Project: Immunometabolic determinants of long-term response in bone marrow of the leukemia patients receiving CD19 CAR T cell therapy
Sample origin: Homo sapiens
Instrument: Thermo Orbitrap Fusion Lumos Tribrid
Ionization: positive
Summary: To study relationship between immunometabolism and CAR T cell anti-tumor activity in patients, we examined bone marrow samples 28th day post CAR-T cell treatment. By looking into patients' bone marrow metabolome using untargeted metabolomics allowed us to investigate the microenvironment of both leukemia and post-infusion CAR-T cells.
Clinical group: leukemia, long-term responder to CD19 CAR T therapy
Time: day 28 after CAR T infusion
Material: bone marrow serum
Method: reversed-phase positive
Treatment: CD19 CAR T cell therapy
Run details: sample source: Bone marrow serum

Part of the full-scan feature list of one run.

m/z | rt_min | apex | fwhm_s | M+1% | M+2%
715.4973 | 7.53 | 4.1e6 | 3 | 106 | -
849.9530 | 7.53 | 3.6e6 | 4 | - | -
738.2885 | 7.53 | 3.5e6 | 3 | - | -
920.2108 | 7.53 | 3.3e6 | 4 | - | -
850.0784 | 7.53 | 2.8e6 | 4 | - | -
755.5147 | 7.53 | 2.7e6 | 3 | 93 | -
805.4353 | 7.53 | 2.7e6 | 3 | - | -
920.3536 | 7.53 | 2.6e6 | 3 | - | -
850.2038 | 7.53 | 2.6e6 | 4 | - | -
1105.5920 | 7.53 | 2.5e6 | 4 | 245 | -
835.0752 | 7.53 | 2.2e6 | 2 | - | -
644.1492 | 7.53 | 2.2e6 | 3 | - | -
971.2311 | 7.53 | 2.1e6 | 4 | - | -
804.5580 | 7.53 | 2.0e6 | 3 | - | -
1327.1098 | 7.53 | 2.0e6 | 4 | - | -
680.3642 | 7.53 | 1.8e6 | 3 | - | -
971.0872 | 7.53 | 1.8e6 | 3 | - | -
919.3511 | 7.53 | 1.6e6 | 3 | - | -
1072.9115 | 7.53 | 1.5e6 | 4 | 135 | -
1104.7494 | 7.53 | 1.2e6 | 3 | - | -
829.3215 | 7.54 | 5.4e6 | 4 | - | -
603.6908 | 7.54 | 4.3e6 | 3 | - | -
804.6842 | 7.54 | 4.1e6 | 3 | - | -
737.2862 | 7.54 | 4.1e6 | 4 | - | -
715.7204 | 7.54 | 3.8e6 | 3 | - | -
603.8732 | 7.54 | 3.5e6 | 3 | - | -
603.7820 | 7.54 | 3.5e6 | 3 | - | -
664.4607 | 7.54 | 3.3e6 | 4 | - | -
755.6261 | 7.54 | 2.7e6 | 3 | 69 | -
644.2492 | 7.54 | 2.0e6 | 2 | - | -
603.9644 | 7.54 | 1.7e6 | 2 | - | -
971.3753 | 7.54 | 1.7e6 | 4 | - | -
849.7021 | 7.54 | 1.4e6 | 4 | - | -
971.5173 | 7.54 | 1.4e6 | 3 | - | -
680.1645 | 7.54 | 1.0e6 | 3 | - | -
1096.2860 | 7.55 | 5.1e6 | 2 | 97 | -
974.7003 | 7.55 | 4.4e6 | 2 | - | -
1252.8974 | 7.55 | 3.3e6 | 3 | - | -
1096.9119 | 7.55 | 3.1e6 | 3 | - | -
1346.2126 | 7.55 | 2.8e6 | 3 | - | -
663.6586 | 7.55 | 2.6e6 | 5 | - | -
1096.1618 | 7.55 | 2.6e6 | 3 | 197 | -
1169.6871 | 7.55 | 2.5e6 | 2 | - | -
1198.9446 | 7.55 | 2.2e6 | 4 | - | -
835.1999 | 7.55 | 2.0e6 | 2 | - | -
943.4556 | 7.55 | 1.8e6 | 3 | - | -
1169.4341 | 7.55 | 1.7e6 | 2 | - | -
1065.6204 | 7.55 | 1.7e6 | 4 | - | -
1198.5707 | 7.55 | 1.7e6 | 4 | 190 | -
834.9500 | 7.55 | 1.4e6 | 4 | - | -
943.1548 | 7.56 | 5.6e6 | 3 | - | -
943.0546 | 7.56 | 5.6e6 | 3 | - | -
642.3487 | 7.56 | 4.7e6 | 3 | - | -
974.8114 | 7.56 | 4.1e6 | 2 | - | -
974.5875 | 7.56 | 3.5e6 | 3 | - | -
178.2862 | 7.56 | 3.1e6 | 4 | - | -
1235.3339 | 7.56 | 3.0e6 | 4 | - | -
1252.7535 | 7.56 | 2.9e6 | 2 | - | -
974.9229 | 7.56 | 2.9e6 | 3 | - | -
1177.9369 | 7.56 | 2.7e6 | 4 | - | -
1183.8129 | 7.56 | 2.6e6 | 2 | 82 | -
659.3755 | 7.56 | 2.5e6 | 2 | - | -
857.5959 | 7.56 | 2.5e6 | 3 | - | -
1183.4395 | 7.56 | 2.2e6 | 3 | 90 | -
466.3163 | 7.56 | 2.0e6 | 2 | - | -
1052.2824 | 7.56 | 2.0e6 | 5 | - | -
1183.5666 | 7.56 | 2.0e6 | 4 | 137 | -
1198.8220 | 7.56 | 2.0e6 | 4 | - | -
1085.0660 | 7.56 | 1.8e6 | 4 | - | -
1045.9451 | 7.56 | 1.8e6 | 3 | - | -
1052.1714 | 7.56 | 1.7e6 | 3 | - | -
130.9515 | 7.56 | 1.7e6 | 2 | - | -
1252.6111 | 7.56 | 1.6e6 | 2 | - | -
130.9657 | 7.56 | 1.5e6 | 6 | - | -
1065.9534 | 7.56 | 1.4e6 | 5 | - | -
942.7527 | 7.57 | 3.2e6 | 2 | - | -
943.3551 | 7.57 | 3.1e6 | 3 | - | -
135.0083 | 7.57 | 3.0e6 | 2 | - | -
1235.2081 | 7.57 | 2.8e6 | 3 | 76 | -
1235.0827 | 7.57 | 2.3e6 | 3 | 103 | -
1212.8233 | 7.57 | 2.2e6 | 2 | - | -
1183.6877 | 7.57 | 1.9e6 | 3 | 101 | -
1065.8427 | 7.57 | 1.7e6 | 3 | - | -
834.8247 | 7.57 | 1.7e6 | 6 | - | -
1098.1871 | 7.57 | 1.5e6 | 3 | - | -
942.6518 | 7.57 | 1.5e6 | 3 | - | -
1199.1991 | 7.57 | 1.5e6 | 5 | - | -
1411.5233 | 7.57 | 1.0e6 | 4 | - | -
412.2848 | 7.58 | 5.5e6 | 3 | 25 | -
1205.8203 | 7.58 | 5.2e6 | 2 | 75 | -
972.5643 | 7.58 | 5.1e6 | 2 | - | -
1206.1977 | 7.58 | 4.7e6 | 2 | - | -
1220.0739 | 7.58 | 4.0e6 | 2 | - | -
1387.7962 | 7.58 | 3.8e6 | 2 | - | -
1206.0725 | 7.58 | 3.7e6 | 2 | - | -
1219.8266 | 7.58 | 3.7e6 | 2 | 78 | -
1205.9456 | 7.58 | 3.5e6 | 2 | 85 | -
883.9671 | 7.58 | 3.4e6 | 3 | - | -
1214.3238 | 7.58 | 3.2e6 | 2 | - | -
1072.0649 | 7.58 | 3.1e6 | 2 | - | -
1213.1989 | 7.58 | 3.0e6 | 2 | - | -
883.8759 | 7.58 | 2.9e6 | 2 | - | -
134.9945 | 7.58 | 2.9e6 | 2 | - | -
134.9806 | 7.58 | 2.7e6 | 2 | - | -
971.8617 | 7.58 | 2.6e6 | 2 | - | -
1084.6248 | 7.58 | 2.4e6 | 2 | - | -
1219.9514 | 7.58 | 2.3e6 | 5 | - | -
1221.1953 | 7.58 | 2.1e6 | 3 | - | -
972.6646 | 7.58 | 2.1e6 | 3 | - | -
1411.6616 | 7.58 | 2.0e6 | 3 | - | -
1221.4424 | 7.58 | 1.9e6 | 2 | - | -
1219.7028 | 7.58 | 1.8e6 | 2 | 146 | -
1084.9552 | 7.58 | 1.7e6 | 3 | - | -
134.9667 | 7.58 | 1.7e6 | 2 | - | -
1234.9567 | 7.58 | 1.7e6 | 5 | - | -
1220.5731 | 7.58 | 1.4e6 | 3 | - | -
448.3059 | 7.58 | 1.4e6 | 2 | - | -
1176.6874 | 7.58 | 1.3e6 | 4 | - | -
1204.0700 | 7.58 | 1.2e6 | 2 | - | -
1052.3901 | 7.58 | 1.0e6 | 6 | - | -
333.1447 | 7.61 | 1.6e6 | 2 | - | -
126.1364 | 7.61 | 1.0e6 | 43 | - | -
167.9771 | 7.61 | 9.6e5 | 15 | - | -
597.1820 | 7.61 | 7.2e5 | 6 | - | -
236.1840 | 7.61 | 1.2e6 | 16 | - | -
154.9902 | 7.66 | 7.3e5 | 9 | - | -
1268.4624 | 7.66 | 7.2e5 | 4 | - | -
263.0297 | 7.69 | 2.4e6 | 2 | - | -
458.3325 | 7.69 | 9.6e5 | 5 | - | -
1105.8651 | 7.70 | 5.8e6 | 3 | - | -
1105.7215 | 7.70 | 3.4e6 | 3 | - | -
860.3404 | 7.70 | 1.8e6 | 2 | 123 | -
1290.3423 | 7.70 | 1.7e6 | 2 | - | -
123.0804 | 7.70 | 1.1e6 | 25 | - | -
967.6330 | 7.71 | 5.8e6 | 2 | 111 | -
1106.2950 | 7.71 | 4.8e6 | 3 | - | -
968.2591 | 7.71 | 4.1e6 | 3 | - | -
1106.4385 | 7.71 | 2.8e6 | 3 | - | -
968.3849 | 7.71 | 2.8e6 | 4 | - | -
860.4529 | 7.71 | 2.4e6 | 2 | - | -
967.5075 | 7.71 | 2.2e6 | 3 | 48 | -
1105.5783 | 7.71 | 2.0e6 | 2 | 70 | -
860.7872 | 7.71 | 1.8e6 | 3 | - | -
860.2303 | 7.71 | 1.7e6 | 2 | 144 | -
1088.0000 | 7.71 | 1.6e6 | 4 | - | -
1290.1755 | 7.71 | 1.3e6 | 3 | - | -
951.6270 | 7.71 | 1.2e6 | 3 | 149 | -
502.3588 | 7.71 | 1.2e6 | 5 | - | -
145.0352 | 7.71 | 1.0e6 | 15 | - | -
137.9873 | 7.71 | 8.3e5 | 10 | - | -
952.0022 | 7.72 | 1.8e6 | 3 | - | -
1087.8572 | 7.72 | 1.6e6 | 4 | - | -
1087.7163 | 7.72 | 9.7e5 | 4 | - | -
546.3853 | 7.74 | 1.2e6 | 6 | - | -
139.9878 | 7.74 | 1.0e6 | 16 | - | -
178.2869 | 7.76 | 3.9e6 | 6 | - | -
1297.7865 | 7.76 | 2.4e6 | 3 | - | -
1135.4369 | 7.76 | 2.4e6 | 2 | - | -
1297.3550 | 7.76 | 2.3e6 | 3 | - | -
1135.5628 | 7.76 | 2.1e6 | 2 | - | -
1117.4307 | 7.76 | 1.7e6 | 5 | - | -
1117.3058 | 7.76 | 1.4e6 | 3 | - | -
1277.0636 | 7.76 | 1.3e6 | 3 | - | -
1486.2385 | 7.77 | 5.2e6 | 3 | 160 | -
178.2904 | 7.77 | 4.8e6 | 4 | - | -
1487.4089 | 7.77 | 2.9e6 | 2 | - | -
1297.4999 | 7.77 | 2.7e6 | 4 | - | -
1297.6418 | 7.77 | 2.6e6 | 3 | - | -
1280.4902 | 7.77 | 1.7e6 | 3 | - | -
1135.9397 | 7.77 | 1.6e6 | 4 | - | -
1298.0706 | 7.77 | 1.4e6 | 3 | - | -
1135.1889 | 7.77 | 1.3e6 | 2 | - | -
1109.8085 | 7.77 | 1.1e6 | 2 | - | -
1114.6827 | 7.78 | 2.8e6 | 2 | - | -
1273.7788 | 7.78 | 2.4e6 | 3 | - | -
642.3494 | 7.78 | 2.4e6 | 2 | - | -
1272.3479 | 7.78 | 2.4e6 | 2 | - | -
430.2955 | 7.78 | 2.3e6 | 2 | - | -
1120.4314 | 7.78 | 2.2e6 | 3 | - | -
141.6100 | 7.78 | 2.2e6 | 2 | - | -
1280.2086 | 7.78 | 2.1e6 | 2 | - | -
1122.0486 | 7.78 | 2.1e6 | 2 | - | -
141.5941 | 7.78 | 2.1e6 | 2 | - | -
1120.0532 | 7.78 | 1.9e6 | 2 | - | -
1135.8139 | 7.78 | 1.8e6 | 2 | - | -
1272.2058 | 7.78 | 1.8e6 | 2 | - | -
141.6259 | 7.78 | 1.8e6 | 2 | - | -
1271.7730 | 7.78 | 1.7e6 | 4 | - | -
1280.0651 | 7.78 | 1.6e6 | 2 | - | -
1280.3473 | 7.78 | 1.6e6 | 3 | - | -
1120.1813 | 7.78 | 1.6e6 | 2 | 70 | -
141.5782 | 7.78 | 1.5e6 | 2 | - | -
1272.0600 | 7.78 | 1.5e6 | 5 | - | -
448.3061 | 7.78 | 1.5e6 | 3 | - | -
1120.3054 | 7.78 | 1.1e6 | 2 | - | -
412.2850 | 7.78 | 1.1e6 | 5 | - | -
590.4114 | 7.78 | 8.3e5 | 5 | - | -
1363.6845 | 7.79 | 4.9e6 | 2 | - | -
1363.9712 | 7.79 | 4.4e6 | 2 | - | -
1363.8287 | 7.79 | 3.7e6 | 2 | - | -
1193.4767 | 7.79 | 3.3e6 | 2 | - | -
1193.3497 | 7.79 | 3.3e6 | 2 | - | -
1364.1157 | 7.79 | 2.8e6 | 2 | - | -
1364.3997 | 7.79 | 2.3e6 | 3 | - | -
1280.6327 | 7.79 | 2.1e6 | 4 | - | -
1364.2591 | 7.79 | 2.0e6 | 4 | - | -
1279.9181 | 7.79 | 1.3e6 | 2 | - | -
1122.1716 | 7.79 | 1.1e6 | 3 | - | -
608.3436 | 7.80 | 5.7e6 | 2 | 33 | -
648.3359 | 7.80 | 3.6e6 | 3 | - | -
643.3807 | 7.80 | 3.2e6 | 2 | - | -
1339.6568 | 7.80 | 2.9e6 | 3 | - | -
1339.8031 | 7.80 | 2.4e6 | 2 | - | -
1339.5154 | 7.80 | 2.2e6 | 2 | - | -
339.2683 | 7.80 | 2.0e6 | 2 | - | -
393.1547 | 7.81 | 4.2e6 | 3 | - | -
421.1496 | 7.81 | 3.3e6 | 2 | - | -
1339.9444 | 7.81 | 1.8e6 | 5 | - | -
111.0202 | 7.81 | 1.5e6 | 26 | - | -
1339.3718 | 7.81 | 1.4e6 | 4 | - | -
318.1912 | 7.81 | 1.2e6 | 8 | - | -
1173.4448 | 7.82 | 5.4e6 | 2 | - | -
1026.1393 | 7.82 | 4.9e6 | 2 | 129 | -
1368.3615 | 7.82 | 4.3e6 | 3 | - | -
1026.8907 | 7.82 | 3.3e6 | 2 | - | -
1172.4428 | 7.82 | 3.1e6 | 3 | - | -
1368.6752 | 7.82 | 2.8e6 | 5 | - | -
1368.1844 | 7.82 | 2.6e6 | 2 | 166 | -
1026.0127 | 7.82 | 2.2e6 | 2 | - | -
271.1724 | 7.82 | 1.4e6 | 21 | - | -
269.1568 | 7.82 | 1.3e6 | 18 | - | -
255.1776 | 7.82 | 1.1e6 | 16 | - | -
634.4377 | 7.82 | 1.0e6 | 3 | - | -
246.2429 | 7.83 | 4.2e6 | 2 | - | -
1079.3041 | 7.83 | 2.7e6 | 3 | - | -
497.3433 | 7.83 | 9.7e5 | 10 | - | -
1262.0723 | 7.84 | 2.3e6 | 5 | - | -
1079.5539 | 7.84 | 1.9e6 | 2 | - | -
981.6141 | 7.84 | 5.7e6 | 3 | - | -
981.9481 | 7.84 | 4.6e6 | 5 | - | -
981.5013 | 7.84 | 4.5e6 | 6 | 127 | -
1103.9383 | 7.84 | 3.1e6 | 5 | 73 | -
981.3917 | 7.84 | 2.9e6 | 3 | 181 | -
1261.7859 | 7.84 | 2.8e6 | 2 | - | -
883.6537 | 7.84 | 2.7e6 | 4 | - | -
1104.8158 | 7.84 | 2.5e6 | 2 | - | -
1261.6460 | 7.84 | 1.3e6 | 2 | - | -
986.2798 | 7.86 | 5.6e6 | 5 | - | -
1267.7856 | 7.86 | 4.9e6 | 3 | - | -
1267.4987 | 7.86 | 4.5e6 | 3 | - | -
1261.9295 | 7.86 | 2.9e6 | 3 | - | -
986.3907 | 7.87 | 5.9e6 | 3 | - | -
1267.3549 | 7.87 | 3.1e6 | 4 | - | -
1108.9338 | 7.87 | 5.7e6 | 4 | 160 | -
985.8315 | 7.87 | 4.9e6 | 3 | 227 | -
1468.7425 | 7.87 | 4.7e6 | 3 | 143 | -
1267.9273 | 7.87 | 4.4e6 | 3 | - | -
1093.3111 | 7.87 | 4.2e6 | 5 | - | -
1105.0565 | 7.87 | 4.1e6 | 5 | - | -
852.5065 | 7.87 | 3.3e6 | 3 | - | -
1106.4323 | 7.88 | 4.5e6 | 2 | 72 | -
1122.8180 | 7.88 | 3.3e6 | 3 | - | -
1249.2054 | 7.88 | 2.8e6 | 6 | - | -
1085.6789 | 7.89 | 5.1e6 | 3 | - | -
984.1682 | 7.89 | 4.2e6 | 3 | 185 | -
1122.9423 | 7.89 | 3.9e6 | 3 | - | -
998.0628 | 7.89 | 3.9e6 | 3 | - | -
984.2785 | 7.89 | 3.3e6 | 4 | 156 | -
998.1710 | 7.89 | 2.9e6 | 3 | - | -
1241.7754 | 7.89 | 2.7e6 | 2 | - | -
869.1440 | 7.89 | 2.1e6 | 6 | - | -
1107.0616 | 7.90 | 5.8e6 | 3 | - | -
965.8280 | 7.90 | 4.4e6 | 3 | - | -
262.2377 | 7.90 | 3.5e6 | 3 | - | -
984.0563 | 7.90 | 3.4e6 | 3 | 151 | -
1265.0649 | 7.91 | 2.1e6 | 3 | - | -
1087.0622 | 7.93 | 2.5e6 | 5 | - | -
1135.3176 | 7.94 | 1.7e6 | 4 | - | -
1242.2121 | 7.94 | 1.6e6 | 4 | - | -
1087.4369 | 7.95 | 2.2e6 | 4 | - | -
1082.8109 | 7.95 | 2.2e6 | 3 | - | -
448.3060 | 7.95 | 1.3e6 | 2 | - | -
1139.0683 | 7.96 | 5.8e6 | 3 | - | -
1138.9424 | 7.96 | 5.1e6 | 3 | - | -
1083.1878 | 7.96 | 4.5e6 | 2 | - | -
1012.5042 | 7.96 | 3.7e6 | 2 | - | -
1139.3175 | 7.96 | 2.9e6 | 4 | - | -
1237.5001 | 7.96 | 2.2e6 | 4 | - | -
162.9981 | 7.96 | 1.4e6 | 8 | - | -
113.9636 | 7.96 | 1.4e6 | 7 | - | -
195.1227 | 7.96 | 1.4e6 | 8 | - | -
1145.1920 | 7.96 | 1.1e6 | 3 | - | -
1138.8171 | 7.97 | 5.7e6 | 4 | - | -
1141.1946 | 7.97 | 5.0e6 | 5 | - | -
912.6565 | 7.97 | 4.3e6 | 3 | - | -
1082.9389 | 7.97 | 4.0e6 | 3 | - | -
1303.7918 | 7.97 | 3.8e6 | 3 | - | -
1083.0642 | 7.97 | 3.6e6 | 3 | - | -
1140.1939 | 7.97 | 3.2e6 | 3 | - | -
912.9564 | 7.97 | 3.2e6 | 3 | - | -
1012.3931 | 7.97 | 2.7e6 | 4 | 168 | -
1237.6411 | 7.97 | 2.5e6 | 3 | - | -
1138.6934 | 7.97 | 2.1e6 | 5 | 191 | -
1160.7021 | 7.97 | 2.0e6 | 3 | - | -
999.7202 | 7.97 | 1.9e6 | 3 | - | -
1012.2817 | 7.97 | 1.9e6 | 3 | 193 | -
1082.5585 | 7.97 | 1.7e6 | 5 | - | -
1145.9428 | 7.97 | 1.4e6 | 3 | - | -
1160.9475 | 7.97 | 1.2e6 | 2 | - | -
128.9507 | 7.97 | 8.7e5 | 5 | - | -
1303.6494 | 7.98 | 5.1e6 | 3 | - | -
393.1547 | 7.98 | 5.0e6 | 3 | - | -
1303.5057 | 7.98 | 4.4e6 | 3 | - | -
912.7570 | 7.98 | 4.0e6 | 3 | - | -
1303.3622 | 7.98 | 3.9e6 | 3 | - | -
912.8567 | 7.98 | 3.8e6 | 3 | - | -
1124.4370 | 7.98 | 3.5e6 | 3 | 92 | -
1013.6165 | 7.98 | 3.4e6 | 5 | - | -
281.1383 | 7.98 | 3.4e6 | 6 | - | -
912.5561 | 7.98 | 3.2e6 | 3 | 78 | -
1303.9355 | 7.98 | 2.7e6 | 3 | - | -
935.3142 | 7.98 | 1.9e6 | 4 | 65 | -
1197.4659 | 7.98 | 1.5e6 | 3 | - | -
1197.5886 | 7.98 | 1.4e6 | 3 | - | -
970.2566 | 7.98 | 1.0e6 | 3 | - | -
355.2633 | 7.99 | 4.0e6 | 2 | - | -
373.2739 | 7.99 | 3.4e6 | 2 | - | -
263.1278 | 7.99 | 3.4e6 | 5 | - | -
1124.6875 | 7.99 | 3.3e6 | 3 | - | -
1303.2206 | 7.99 | 3.2e6 | 4 | - | -
1124.5636 | 7.99 | 3.2e6 | 2 | - | -
930.3605 | 7.99 | 3.1e6 | 4 | 60 | -
999.8341 | 7.99 | 2.5e6 | 4 | - | -
1197.8411 | 7.99 | 2.2e6 | 3 | - | -
967.2523 | 7.99 | 1.5e6 | 4 | - | -
1301.5060 | 7.99 | 1.1e6 | 3 | - | -
1285.3588 | 7.99 | 1.1e6 | 3 | - | -
951.2803 | 7.99 | 9.2e5 | 3 | - | -
514.0893 | 7.99 | 8.2e5 | 3 | - | -
1083.3155 | 8.00 | 2.1e6 | 4 | - | -
190.9931 | 8.00 | 1.6e6 | 8 | - | -
1124.3148 | 8.00 | 1.5e6 | 3 | 175 | -
513.0902 | 8.00 | 1.0e6 | 3 | - | -
560.4004 | 8.00 | 1.0e6 | 3 | - | -
169.9773 | 8.00 | 8.1e5 | 3 | - | -
510.0819 | 8.02 | 2.2e6 | 5 | - | -
497.3431 | 8.02 | 1.7e6 | 8 | - | -
100.0111 | 8.02 | 1.7e6 | 4 | - | -
186.9563 | 8.02 | 1.5e6 | 8 | - | -
604.4266 | 8.02 | 1.3e6 | 2 | - | -
269.1568 | 8.02 | 1.3e6 | 7 | - | -
139.9879 | 8.02 | 1.3e6 | 6 | - | -
268.5756 | 8.02 | 1.2e6 | 3 | - | -
112.0179 | 8.02 | 1.1e6 | 3 | - | -
1160.5976 | 8.04 | 4.2e6 | 3 | 112 | -
1160.7305 | 8.05 | 3.2e6 | 6 | - | -
1032.8838 | 8.06 | 5.4e6 | 2 | - | -
1337.6084 | 8.06 | 5.3e6 | 6 | - | -
1089.6213 | 8.06 | 4.8e6 | 5 | - | -
1025.3478 | 8.06 | 4.7e6 | 3 | - | -
1089.5594 | 8.06 | 4.5e6 | 5 | - | -
1161.9946 | 8.06 | 4.4e6 | 4 | 138 | -
1161.1311 | 8.06 | 4.0e6 | 3 | - | -
1160.1993 | 8.06 | 3.7e6 | 3 | - | -
1025.4085 | 8.06 | 3.4e6 | 5 | - | -
1158.4602 | 8.06 | 2.2e6 | 6 | - | -
1086.8693 | 8.07 | 5.8e6 | 4 | - | -
1084.3045 | 8.07 | 5.5e6 | 4 | - | -
1089.8107 | 8.07 | 5.3e6 | 3 | - | -
1015.8188 | 8.07 | 5.2e6 | 3 | - | -
966.7764 | 8.07 | 5.2e6 | 4 | 59 | -
1245.4996 | 8.07 | 5.1e6 | 6 | - | -
1233.1365 | 8.07 | 5.1e6 | 4 | - | -
1150.8620 | 8.07 | 5.1e6 | 2 | 186 | -
1438.7379 | 8.07 | 4.3e6 | 2 | - | -
1097.1856 | 8.07 | 4.1e6 | 3 | - | -
915.4736 | 8.07 | 4.0e6 | 3 | - | -
1016.0532 | 8.07 | 3.9e6 | 3 | - | -
1025.6444 | 8.07 | 3.8e6 | 3 | - | -
959.3842 | 8.07 | 3.6e6 | 2 | - | -
915.7368 | 8.07 | 3.6e6 | 4 | - | -
1245.1382 | 8.07 | 3.3e6 | 4 | - | -
1170.4664 | 8.07 | 3.2e6 | 5 | - | -
1245.3538 | 8.07 | 2.9e6 | 3 | - | -
1088.4349 | 8.07 | 2.7e6 | 5 | - | -
1448.8156 | 8.07 | 2.3e6 | 6 | - | -
1328.1427 | 8.07 | 2.3e6 | 3 | - | -
1089.1797 | 8.07 | 2.2e6 | 3 | - | -
1151.4625 | 8.07 | 2.1e6 | 5 | - | -
1079.2459 | 8.08 | 5.9e6 | 3 | - | -
1151.3950 | 8.08 | 4.9e6 | 4 | - | -
959.5517 | 8.08 | 4.5e6 | 2 | - | -
1245.0645 | 8.08 | 3.9e6 | 5 | - | -
959.2730 | 8.08 | 3.7e6 | 4 | - | -
1079.4950 | 8.08 | 3.2e6 | 3 | - | -
1338.2284 | 8.08 | 3.0e6 | 6 | - | -
916.0551 | 8.08 | 2.6e6 | 5 | - | -
1438.6524 | 8.08 | 2.6e6 | 5 | - | -
915.5248 | 8.08 | 2.6e6 | 5 | - | -
1085.9970 | 8.08 | 2.4e6 | 4 | - | -
